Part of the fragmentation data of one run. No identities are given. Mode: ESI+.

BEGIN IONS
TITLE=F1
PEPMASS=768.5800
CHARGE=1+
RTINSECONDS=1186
709.505 47
528.356 32
527.265 67
526.301 45
186.031 56
185.020 238
184.053 999
END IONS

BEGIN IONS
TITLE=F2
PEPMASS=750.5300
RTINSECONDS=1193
732.520 33
387.281 734
386.277 999
385.274 504
366.267 88
365.265 194
364.261 133
363.291 59
283.264 22
267.288 64
266.284 66
184.074 56
145.101 30
134.104 24
133.100 21
132.088 22
131.086 33
121.101 30
120.088 25
119.086 24
117.070 21
107.085 30
95.085 34
93.070 33
91.054 44
END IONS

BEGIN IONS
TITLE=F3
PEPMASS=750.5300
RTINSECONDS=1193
732.633 356
731.791 41
609.588 55
388.351 59
387.308 274
386.300 341
385.324 179
366.255 495
365.297 999
364.307 818
267.324 27
266.330 24
END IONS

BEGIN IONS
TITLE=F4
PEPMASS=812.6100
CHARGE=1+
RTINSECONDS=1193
812.620 106
769.640 60
186.070 28
185.065 189
184.068 999
END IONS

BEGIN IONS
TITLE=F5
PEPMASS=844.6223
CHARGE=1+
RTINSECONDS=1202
785.600 178
661.673 30
184.007 999
END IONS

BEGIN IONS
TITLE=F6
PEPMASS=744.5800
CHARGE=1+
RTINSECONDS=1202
504.388 21
503.363 59
502.392 29
186.113 37
185.035 204
184.074 999
END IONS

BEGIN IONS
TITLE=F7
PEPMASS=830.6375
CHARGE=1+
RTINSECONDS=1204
771.557 138
758.552 31
655.586 39
647.560 718
646.552 77
592.159 30
582.761 39
500.517 37
486.228 35
462.825 35
400.370 30
373.247 39
335.342 30
321.662 34
241.779 36
185.077 73
184.074 999
146.982 86
110.861 26
END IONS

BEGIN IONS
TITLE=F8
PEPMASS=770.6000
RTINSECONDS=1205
727.613 22
646.663 29
186.027 56
185.019 233
184.071 999
END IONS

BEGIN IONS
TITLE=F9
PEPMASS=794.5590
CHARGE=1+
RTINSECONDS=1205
794.571 25
735.495 79
611.502 272
589.520 127
184.074 999
146.982 242
125.000 34
END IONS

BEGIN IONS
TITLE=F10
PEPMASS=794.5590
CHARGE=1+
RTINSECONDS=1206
735.504 999
611.553 150
184.068 180
END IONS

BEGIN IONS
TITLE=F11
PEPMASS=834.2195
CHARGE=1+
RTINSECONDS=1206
818.203 23
817.093 594
815.834 59
805.229 30
801.400 34
798.562 38
795.563 34
794.526 31
785.124 36
776.607 21
775.560 385
774.548 999
773.616 132
727.204 31
651.591 136
650.623 85
649.536 55
568.561 23
524.390 34
462.282 45
355.996 32
355.092 35
184.039 749
END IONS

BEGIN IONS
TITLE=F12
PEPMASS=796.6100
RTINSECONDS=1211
753.619 28
737.558 140
736.595 367
735.680 40
612.544 46
186.046 20
185.048 152
184.089 999
END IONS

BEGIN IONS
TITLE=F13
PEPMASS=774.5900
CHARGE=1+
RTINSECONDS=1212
756.640 45
650.602 68
649.622 40
390.301 224
385.274 72
186.065 61
185.052 247
184.057 999
END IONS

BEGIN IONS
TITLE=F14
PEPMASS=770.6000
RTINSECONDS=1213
504.478 23
503.457 54
502.387 26
186.038 66
185.036 233
184.052 999
END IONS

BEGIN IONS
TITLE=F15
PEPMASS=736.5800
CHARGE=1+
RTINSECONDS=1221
186.078 104
185.077 244
184.074 999
125.000 38
END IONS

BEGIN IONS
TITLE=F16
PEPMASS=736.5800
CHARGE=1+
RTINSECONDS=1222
186.053 102
185.000 280
184.014 999
END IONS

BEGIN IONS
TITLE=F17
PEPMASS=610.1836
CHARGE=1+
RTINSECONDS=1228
489.056 25
418.996 46
415.037 100
400.986 148
355.071 999
344.977 36
326.966 25
299.062 144
285.010 214
281.052 196
267.000 104
239.095 96
225.043 24
221.085 308
149.045 141
147.066 37
END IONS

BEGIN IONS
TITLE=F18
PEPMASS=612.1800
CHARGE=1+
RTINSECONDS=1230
491.054 36
420.993 39
419.995 25
417.035 132
416.038 42
415.037 47
402.983 184
401.985 68
400.983 71
357.068 999
356.071 431
355.071 669
346.975 30
344.976 27
301.059 96
300.063 62
299.062 127
287.007 162
286.010 90
285.010 200
283.049 126
282.052 81
281.052 174
268.997 57
267.999 34
267.000 104
241.092 43
240.097 36
239.095 113
223.081 137
222.085 108
221.085 359
167.056 25
151.042 40
149.045 232
147.066 61
END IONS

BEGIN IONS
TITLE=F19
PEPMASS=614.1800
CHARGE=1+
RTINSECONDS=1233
422.993 40
419.032 85
418.036 45
417.035 70
404.981 135
403.983 62
402.982 109
359.066 595
358.068 437
357.068 999
356.072 279
355.070 201
301.059 129
300.062 56
299.061 55
289.004 64
288.007 51
287.007 218
286.010 68
285.045 43
285.010 98
284.049 54
283.049 194
282.051 53
281.051 82
268.996 115
267.999 53
267.000 61
241.091 65
239.095 66
224.082 77
223.081 256
222.085 129
221.084 233
151.042 105
149.045 198
END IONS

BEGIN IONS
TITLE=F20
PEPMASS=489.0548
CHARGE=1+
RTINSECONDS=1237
418.995 279
400.985 999
365.262 35
338.102 34
300.034 32
182.106 32
159.173 30
149.045 192
147.067 39
124.984 33
END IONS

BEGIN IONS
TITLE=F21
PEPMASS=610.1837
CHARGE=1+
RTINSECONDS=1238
489.056 27
418.996 47
415.037 106
400.985 151
355.070 999
344.977 33
326.966 22
299.062 138
285.010 217
281.051 187
266.999 95
239.095 93
225.044 22
221.085 307
149.045 140
147.066 33
END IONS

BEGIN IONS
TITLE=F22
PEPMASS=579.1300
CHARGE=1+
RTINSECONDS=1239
570.272 221
562.546 112
561.417 81
548.983 115
535.225 125
519.403 216
499.337 65
491.052 169
489.305 63
449.364 66
445.491 49
438.796 122
417.143 602
416.024 104
415.078 120
363.354 50
360.834 83
357.077 999
356.099 223
355.094 99
349.226 59
335.098 118
323.294 105
321.167 132
300.859 49
299.150 127
295.001 91
283.103 185
281.123 231
266.247 50
264.334 81
241.050 69
239.275 116
223.123 453
222.097 287
221.100 805
END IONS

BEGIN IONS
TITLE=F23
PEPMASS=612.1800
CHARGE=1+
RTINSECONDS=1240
491.056 41
420.993 59
417.036 155
416.040 37
402.983 188
401.988 53
400.987 55
357.068 999
356.071 391
355.071 613
346.974 40
328.966 22
301.060 89
300.062 47
299.062 126
287.006 148
286.010 74
285.010 203
283.049 140
282.051 77
281.051 149
268.996 61
267.999 45
267.000 83
241.091 42
239.096 110
223.081 117
222.085 82
221.085 323
151.042 38
150.045 25
149.045 228
147.066 45
124.961 20
END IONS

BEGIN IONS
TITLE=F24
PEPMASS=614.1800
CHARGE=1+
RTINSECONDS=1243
493.050 48
421.997 43
419.033 103
417.033 101
404.978 84
402.980 134
393.986 41
380.916 49
359.067 608
358.068 409
357.069 999
356.072 240
355.071 190
327.996 42
306.136 42
301.060 124
289.005 58
288.008 75
287.007 186
286.014 60
285.010 112
284.051 47
283.049 171
282.052 68
281.051 94
268.996 73
241.091 107
239.094 49
223.082 233
222.086 120
221.086 185
151.042 147
149.045 135
147.066 53
143.993 45
116.934 43
END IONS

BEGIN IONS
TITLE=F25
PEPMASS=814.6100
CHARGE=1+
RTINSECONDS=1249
673.518 74
651.538 24
187.082 59
186.078 301
185.077 339
184.074 999
164.009 24
125.000 40
END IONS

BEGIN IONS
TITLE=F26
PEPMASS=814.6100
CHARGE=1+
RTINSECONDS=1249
771.498 357
691.637 26
673.532 269
527.393 22
187.078 47
186.033 305
185.043 416
184.039 999
END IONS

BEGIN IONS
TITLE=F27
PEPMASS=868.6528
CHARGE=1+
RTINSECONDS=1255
850.538 26
811.290 23
810.675 999
809.729 206
808.649 165
584.492 39
506.417 45
502.330 183
END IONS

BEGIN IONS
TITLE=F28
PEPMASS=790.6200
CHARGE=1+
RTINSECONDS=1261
187.081 101
186.078 407
185.077 403
184.074 999
125.000 42
END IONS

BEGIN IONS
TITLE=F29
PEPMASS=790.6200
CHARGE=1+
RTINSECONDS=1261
187.100 90
186.055 358
185.090 385
184.090 999
END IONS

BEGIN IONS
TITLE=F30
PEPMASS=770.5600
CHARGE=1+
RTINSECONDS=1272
711.497 27
629.544 213
614.318 21
588.007 20
587.505 42
565.517 55
550.552 29
460.248 21
344.699 21
343.312 73
342.308 141
341.307 89
330.283 22
294.744 21
204.182 25
184.074 999
146.982 75
123.119 23
105.070 29
95.085 31
91.054 22
END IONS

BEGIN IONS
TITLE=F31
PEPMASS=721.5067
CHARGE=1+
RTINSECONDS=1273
704.750 96
703.487 481
691.776 175
686.476 166
675.645 231
663.608 93
661.707 352
645.514 129
631.536 63
607.585 89
603.653 101
599.332 101
597.580 999
593.348 68
591.539 186
589.448 69
575.793 98
547.390 76
535.407 61
519.539 56
500.484 171
487.265 175
479.427 133
463.186 86
343.164 77
311.129 66
281.255 102
280.334 129
273.324 88
267.102 94
265.325 72
256.237 94
193.162 147
186.118 153
185.129 334
184.118 958
END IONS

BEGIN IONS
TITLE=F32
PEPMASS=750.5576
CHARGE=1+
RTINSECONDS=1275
626.521 48
604.539 35
186.078 74
185.077 207
184.074 999
146.982 146
125.000 37
END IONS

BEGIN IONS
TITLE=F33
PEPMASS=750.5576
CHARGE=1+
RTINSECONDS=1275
732.499 68
707.486 37
706.598 36
663.542 50
626.523 999
625.538 668
609.616 25
604.607 23
603.486 21
392.329 147
390.310 81
387.394 33
364.278 74
359.335 45
186.076 42
185.030 164
184.010 811
END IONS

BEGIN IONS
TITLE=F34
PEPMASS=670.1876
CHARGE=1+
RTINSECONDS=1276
489.057 22
475.004 72
429.090 343
418.996 39
415.038 29
400.986 154
359.029 756
355.071 626
342.998 23
341.019 999
324.987 36
299.062 122
295.104 22
285.010 184
281.052 168
267.000 94
239.095 134
225.043 263
223.064 22
221.085 399
207.033 75
167.056 30
149.045 277
147.066 73
END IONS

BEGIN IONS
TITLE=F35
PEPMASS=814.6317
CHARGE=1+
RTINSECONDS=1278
796.846 23
754.627 26
185.057 83
184.058 999
END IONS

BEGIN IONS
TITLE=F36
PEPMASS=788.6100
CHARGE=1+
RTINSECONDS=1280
185.992 41
185.030 170
184.029 999
END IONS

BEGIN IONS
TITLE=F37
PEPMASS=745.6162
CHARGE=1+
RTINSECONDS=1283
728.675 113
727.736 21
605.597 877
604.571 115
603.588 74
185.025 143
184.056 999
END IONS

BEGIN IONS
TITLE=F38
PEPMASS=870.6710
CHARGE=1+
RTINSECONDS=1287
870.675 84
852.864 21
812.653 999
811.718 141
810.644 25
550.409 46
183.995 142
END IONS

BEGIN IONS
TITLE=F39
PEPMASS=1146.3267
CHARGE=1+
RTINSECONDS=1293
1128.945 86
1112.356 999
1111.533 120
1109.682 25
1096.451 135
1072.015 49
1064.769 69
975.902 50
962.849 88
931.757 53
889.522 48
874.263 52
862.595 90
743.647 63
741.813 56
726.332 66
675.800 88
651.396 106
605.528 55
504.211 246
503.429 71
466.989 41
446.044 24
445.263 142
430.223 89
429.101 41
402.420 61
370.855 46
356.055 241
355.132 378
343.140 22
342.113 26
341.069 219
325.153 87
300.288 48
267.228 36
END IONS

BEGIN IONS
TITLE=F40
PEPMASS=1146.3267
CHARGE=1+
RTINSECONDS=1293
1113.843 122
1111.426 999
1110.296 63
1109.659 128
1067.124 87
1056.316 100
1043.061 109
1023.745 176
988.600 133
969.980 95
969.055 74
960.836 130
878.831 257
873.077 115
857.869 82
843.672 85
830.580 107
790.220 110
785.773 88
772.803 203
650.582 58
588.215 79
544.045 59
530.451 82
528.383 86
519.332 92
507.719 149
506.368 108
503.174 540
491.521 114
445.220 212
429.310 270
371.325 103
355.156 528
341.086 208
283.775 170
END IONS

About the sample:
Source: Homo sapiens
Instrument: LTQ Velos ETD
Run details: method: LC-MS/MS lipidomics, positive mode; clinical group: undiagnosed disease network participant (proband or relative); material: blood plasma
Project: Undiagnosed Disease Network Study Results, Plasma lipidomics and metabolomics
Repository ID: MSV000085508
